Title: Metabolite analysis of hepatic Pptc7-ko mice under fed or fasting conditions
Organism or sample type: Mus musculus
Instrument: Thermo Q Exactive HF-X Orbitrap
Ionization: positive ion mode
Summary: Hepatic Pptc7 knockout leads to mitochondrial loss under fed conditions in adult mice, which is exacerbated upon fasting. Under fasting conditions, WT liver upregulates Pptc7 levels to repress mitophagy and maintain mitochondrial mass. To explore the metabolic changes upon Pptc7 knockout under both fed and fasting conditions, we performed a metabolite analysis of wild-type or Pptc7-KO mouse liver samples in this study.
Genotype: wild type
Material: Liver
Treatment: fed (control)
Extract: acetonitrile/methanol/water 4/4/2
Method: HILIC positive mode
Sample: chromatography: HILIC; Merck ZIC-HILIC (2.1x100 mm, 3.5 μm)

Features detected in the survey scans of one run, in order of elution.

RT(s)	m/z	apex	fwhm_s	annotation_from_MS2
1040	116.0707	8.7e6	10	C5H9NO2 [M+H]+
1040	84.0813	4.6e6	10
1041	133.0971	1.2e7	10
1086	161.1282	9.6e6	12	N-Methyllysine, C7H16N2O2 [M+H]+
1121	246.1809	2.8e7	10	C11H24N3O3+
1192	138.0579	7.4e6	400
1236	189.1594	6.5e6	25	C9H21N2O2+
1244	104.9926	4.6e6	305
1271	304.2993	1.3e7	12	C21H38N+
1278	663.4527	2.2e7	15	Tris(2,4-di-tert-butylphenyl)phosphate, C42H63O4P [M+H]+
1278	685.4345	7.9e6	16
1278	708.5103	4.1e6	15
1318	304.2992	1.2e7	17	C21H38N+
1319	376.2587	4.5e6	8	C21H34N3O3+
1320	186.9950	4.4e6	26
1327	663.4527	3.2e7	67	Tris(2,4-di-tert-butylphenyl)phosphate, C42H63O4P [M+H]+
1327	680.4790	3.9e6	67
1330	104.9926	6.3e6	88
1332	685.4344	8.2e6	65
1334	105.0426	2.2e7	55
1334	79.9902	4.9e6	53
1344	114.0663	1.2e7	52
1356	136.0616	6.5e6	54	C5H6N5+
1377	107.9670	4.8e6	58
1377	104.9926	6.4e6	20
1377	148.9931	4.4e6	57
1377	146.0186	4.1e6	75
1380	85.0765	4.7e7	3
1380	110.0714	6.3e6	2
1380	101.0712	4.8e6	3
1382	140.0816	1.3e7	29	C6H10N3O+
1382	176.1053	1.8e7	17
1383	83.0608	3.0e7	9
1383	99.0556	2.3e7	8
1383	113.0711	2.0e7	6	C5H9N2O+
1383	98.0716	1.4e8	8
1383	81.0452	7.8e7	17
1383	96.0686	6.4e6	11
1383	95.0607	5.9e6	11
1384	122.0713	4.8e6	11	C6H8N3+
1385	125.0709	7.7e6	6	C6H9N2O+
1385	84.0561	3.8e6	12
1390	124.0507	4.7e6	10
1391	98.0478	4.4e6	11
1392	167.0924	1.6e7	16	C7H11N4O+
1394	163.0975	1.7e7	25	C8H11N4+
1394	68.0500	4.9e6	17
1394	124.0507	3.9e6	2
1395	202.1083	5.9e6	26	C10H12N5+
1396	67.0297	6.5e6	11
1398	124.0870	7.5e8	10
1398	125.0840	8.4e6	14
1398	149.0945	5.7e6	17
1399	140.0577	6.4e6	2
1399	68.0501	6.0e6	18
1399	83.0608	4.4e6	3
1400	135.0789	2.8e7	21
1400	107.0606	2.2e7	33
1400	179.0924	1.9e7	18	C8H11N4O+
1400	166.1085	1.1e7	9	C7H12N5+
1400	67.0297	9.2e6	18
1400	178.1084	4.5e6	30	C8H12N5+
1400	150.0853	3.8e6	28
1400	83.0564	4.1e6	7
1401	139.0738	1.6e7	18
1401	98.0478	5.7e6	16
1401	156.0765	4.3e6	11
1402	140.0578	5.8e6	6
1403	83.0608	3.8e6	9
1406	125.0840	5.7e6	7
1407	99.0556	4.8e6	3
1411	125.0840	4.6e6	2
1413	125.0840	5.5e6	7
1417	67.0296	6.6e6	3
1420	125.0841	4.2e6	3
1424	125.0839	3.9e6	3
1425	67.0296	7.9e6	17
1426	83.0608	5.5e6	3
1426	99.0556	4.9e6	51
1426	98.0478	4.0e6	16
1430	125.0840	4.1e6	5
1436	125.0840	4.3e6	11
1443	83.0608	4.8e6	9
1450	67.0297	9.0e6	19
1450	68.0501	3.8e6	47
1454	98.0478	4.0e6	18
1461	83.0564	5.2e6	68
1465	67.0296	6.8e6	3
1468	99.0556	4.6e6	11
1469	67.0296	8.9e6	9
1477	67.0296	5.2e6	3
1477	125.0840	4.8e6	18
1477	123.1679	3.8e6	3
1484	98.0478	4.7e6	36
1484	99.0556	3.8e6	6
1484	67.0296	8.3e6	8
1486	125.0840	3.9e6	8
1491	125.0839	4.3e6	10
